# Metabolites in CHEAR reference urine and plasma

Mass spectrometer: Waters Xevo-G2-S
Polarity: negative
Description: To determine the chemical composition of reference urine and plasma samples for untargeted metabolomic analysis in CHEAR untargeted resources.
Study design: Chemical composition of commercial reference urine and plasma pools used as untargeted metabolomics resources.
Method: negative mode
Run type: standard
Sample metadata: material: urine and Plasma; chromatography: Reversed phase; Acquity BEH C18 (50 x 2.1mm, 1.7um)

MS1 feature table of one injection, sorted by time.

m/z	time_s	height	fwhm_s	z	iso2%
276.994	58	2.2e3	11	-	-
290.991	58	1.9e3	12	-	-
489.006	58	1.9e3	13	-	-
464.997	58	1.7e3	12	-	-
743.044	58	1.7e3	6	-	-
551.026	58	1.6e3	16	-	-
675.039	58	1.5e3	10	-	-
569.010	58	1.4e3	5	-	-
469.037	58	1.4e3	17	-	-
679.006	58	1.4e3	10	-	-
300.995	59	2.4e3	14	-	-
304.991	59	2.2e3	10	-	-
387.014	59	2.1e3	18	-	-
875.057	59	1.6e3	8	-	-
488.994	59	1.5e3	10	-	-
342.986	59	1.5e3	7	-	-
777.029	59	1.5e3	11	-	-
791.047	59	1.5e3	10	-	-
703.032	59	1.4e3	6	-	-
451.010	59	1.4e3	19	-	-
377.004	60	2.0e3	9	-	-
355.017	60	1.7e3	7	-	-
729.034	60	1.7e3	12	-	-
392.993	60	1.7e3	7	-	-
651.025	60	1.6e3	25	-	-
693.031	60	1.6e3	12	-	-
350.986	60	1.6e3	14	-	-
451.028	60	1.5e3	12	-	-
247.001	61	2.7e3	16	-	-
401.010	61	2.0e3	10	-	-
733.029	61	1.8e3	9	-	-
623.001	61	1.8e3	8	-	-
605.010	61	1.7e3	10	-	-
491.027	61	1.6e3	12	-	-
759.040	61	1.5e3	9	-	-
473.001	61	1.4e3	8	-	-
356.990	62	3.2e3	7	-	-
452.998	62	2.9e3	17	-	-
378.999	62	2.7e3	17	-	-
390.990	62	2.3e3	7	-	-
437.014	62	2.3e3	6	-	-
420.997	62	2.0e3	23	-	-
380.997	62	2.0e3	11	-	-
609.021	62	2.0e3	13	-	-
241.000	62	2.0e3	13	-	-
312.992	62	1.9e3	10	-	-
449.011	62	1.9e3	14	-	-
333.004	62	1.8e3	11	-	-
549.018	62	1.7e3	11	-	-
711.032	62	1.7e3	31	-	-
615.013	62	1.7e3	14	-	-
599.030	62	1.6e3	12	-	-
863.056	62	1.6e3	12	-	-
467.001	62	1.6e3	14	-	-
807.040	62	1.6e3	19	-	-
374.982	62	1.6e3	6	-	-
575.010	62	1.4e3	14	-	-
383.007	62	1.4e3	9	-	-
324.993	63	2.7e3	28	-	-
83.025	63	2.3e3	52	-	-
300.987	63	2.3e3	9	-	-
655.013	63	2.2e3	29	-	-
442.994	63	2.1e3	22	-	-
563.031	63	2.1e3	11	-	-
391.011	63	2.0e3	16	-	-
266.991	63	1.8e3	6	-	-
683.024	63	1.7e3	21	-	-
597.021	63	1.6e3	7	-	-
310.995	63	1.6e3	16	-	-
376.989	63	1.6e3	8	-	-
885.046	63	1.6e3	8	-	-
603.005	63	1.5e3	20	-	-
799.046	63	1.5e3	8	-	-
691.033	63	1.4e3	5	-	-
220.982	63	1.4e3	14	-	-
296.997	64	3.4e3	16	-	-
583.042	64	2.7e3	9	-	-
358.996	64	2.2e3	13	-	-
507.000	64	2.0e3	13	-	-
669.034	64	1.9e3	8	-	-
447.015	64	1.9e3	14	-	-
923.037	64	1.9e3	13	-	-
443.014	64	1.8e3	16	-	-
278.993	64	1.8e3	8	-	-
823.044	64	1.7e3	15	-	-
467.027	64	1.7e3	9	-	-
354.990	64	1.7e3	7	-	-
609.047	64	1.6e3	8	-	-
681.029	64	1.6e3	15	-	-
336.985	64	1.5e3	11	-	-
895.055	64	1.5e3	10	-	-
1073.084	64	1.4e3	9	-	-
837.047	64	1.4e3	5	-	-
515.034	64	1.4e3	5	-	-
228.987	65	2.8e3	17	-	-
457.008	65	2.4e3	18	-	-
441.008	65	2.2e3	18	-	-
587.007	65	2.1e3	7	-	-
471.004	65	2.0e3	7	-	-
491.004	65	1.8e3	17	-	-
